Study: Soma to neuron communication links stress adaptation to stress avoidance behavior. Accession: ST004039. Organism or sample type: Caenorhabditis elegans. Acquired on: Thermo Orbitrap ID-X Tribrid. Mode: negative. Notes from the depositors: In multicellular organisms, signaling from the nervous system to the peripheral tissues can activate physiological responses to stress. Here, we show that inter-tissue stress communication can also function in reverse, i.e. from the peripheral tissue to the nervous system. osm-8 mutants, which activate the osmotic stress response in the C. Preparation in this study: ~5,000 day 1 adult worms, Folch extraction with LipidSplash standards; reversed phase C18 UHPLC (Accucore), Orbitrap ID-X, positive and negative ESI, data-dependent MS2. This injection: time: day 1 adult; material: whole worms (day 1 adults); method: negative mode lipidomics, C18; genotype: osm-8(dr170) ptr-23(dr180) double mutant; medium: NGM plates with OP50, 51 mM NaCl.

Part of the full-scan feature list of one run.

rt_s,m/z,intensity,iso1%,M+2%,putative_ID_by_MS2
38,473.283,4.5e5,32,-,
39,314.080,2.0e6,14,35,
39,433.117,9.2e5,28,29,
39,265.148,8.2e5,13,-,
41,449.173,8.7e5,27,31,
41,353.013,6.5e5,19,44,
41,274.039,5.5e5,-,-,
41,355.110,4.3e5,18,42,C13H24ClN2O5S-
44,305.023,1.3e6,-,-,
44,387.026,7.7e5,-,-,
45,338.124,3.1e6,16,-,C16H20NO7-
45,278.103,2.0e6,16,-,C14H16NO5-
45,303.085,1.9e6,16,-,
45,319.133,8.9e5,-,-,
45,277.123,7.8e5,18,-,
47,351.203,4.5e5,-,-,
50,457.161,2.3e6,24,4,
50,361.180,3.9e5,22,-,
52,299.026,5.5e6,3,13,
52,300.026,9.9e5,11,10,
52,279.124,4.6e5,19,-,C15H19O5-
52,274.181,4.6e5,15,-,
56,293.070,2.7e6,7,-,
58,358.993,7.2e5,-,-,
58,377.003,4.9e5,29,21,
61,373.045,3.1e6,-,-,
61,374.044,8.3e5,8,-,
61,375.042,5.4e5,-,-,
62,277.144,6.3e5,17,-,
65,374.244,2.0e6,19,-,
67,293.176,1.8e6,22,-,
67,265.148,1.6e6,16,6,
67,434.266,1.4e6,26,-,
67,295.067,4.0e5,-,-,
68,261.149,1.0e6,21,-,C16H21O3-
68,317.160,5.2e5,20,-,C15H25O7-
68,371.172,4.5e5,-,-,
70,328.166,5.6e5,-,-,
70,287.186,4.5e5,-,-,
70,289.129,4.0e5,19,-,
71,473.218,9.7e7,28,5,
71,367.089,3.3e6,15,13,
71,433.012,1.5e6,30,20,
71,459.202,1.4e6,24,-,
71,333.155,6.1e5,-,-,C15H25O8-
71,489.213,4.8e5,32,-,
73,445.199,1.4e6,-,-,
73,449.173,1.2e6,33,30,
73,309.119,5.9e5,-,-,
73,887.421,4.7e5,47,-,
73,427.233,4.4e5,-,-,
77,436.247,4.4e5,24,-,
80,293.125,2.8e6,11,6,
83,265.148,3.0e6,12,4,
88,359.047,9.0e5,-,-,
91,293.139,6.9e5,19,-,
96,361.132,5.5e5,8,12,
97,313.078,4.3e5,-,-,C11H21O6S2-
100,353.091,5.0e5,8,9,
106,441.107,9.0e5,25,17,
109,271.228,4.1e5,20,-,
111,600.330,2.2e6,34,8,
111,498.262,2.1e6,27,5,LPE 20:5; C25H42NO7P [M-H]-
114,323.117,9.3e5,7,8,
114,269.212,6.0e5,18,-,C16H29O3-
120,576.330,5.6e5,35,-,
128,293.179,7.4e5,16,-,
129,328.249,1.1e6,23,-,C18H34NO4-
132,373.045,1.5e6,-,-,
132,552.330,3.8e5,28,-,
134,602.346,7.5e5,29,6,
135,435.151,4.9e5,21,15,
138,307.122,6.1e6,9,10,
138,291.091,1.0e6,7,9,
138,308.122,7.6e5,13,8,
143,540.330,8.6e5,26,-,
143,500.278,8.1e5,28,-,
148,476.278,3.1e6,26,4,LPE 18:2; C23H44NO7P [M-H]-
149,354.265,4.0e5,24,-,C20H36NO4-
151,578.346,1.5e6,35,7,
152,438.262,4.4e5,20,-,
160,271.228,4.0e5,-,-,
164,342.265,5.3e6,21,2,
166,404.280,6.0e5,25,-,C24H38NO4-
167,464.278,3.6e6,24,4,
169,299.259,6.9e5,26,-,
170,502.294,1.0e6,24,-,LPE 20:3; C25H46NO7P [M-H]-
172,566.346,3.6e6,28,6,C27H53NO9P-
172,604.362,6.2e5,33,-,
172,536.299,4.2e5,-,-,
173,439.285,1.8e6,-,-,C28H39O4-
173,435.151,1.5e6,18,14,
175,347.171,4.9e5,23,-,C16H27O8-
176,301.166,1.4e7,14,6,
176,361.187,6.6e6,15,7,
176,302.165,9.0e5,22,17,
178,380.280,1.0e6,27,-,C22H38NO4-
178,440.288,5.4e5,12,-,
181,464.278,2.5e6,25,-,
181,473.282,1.6e6,32,7,
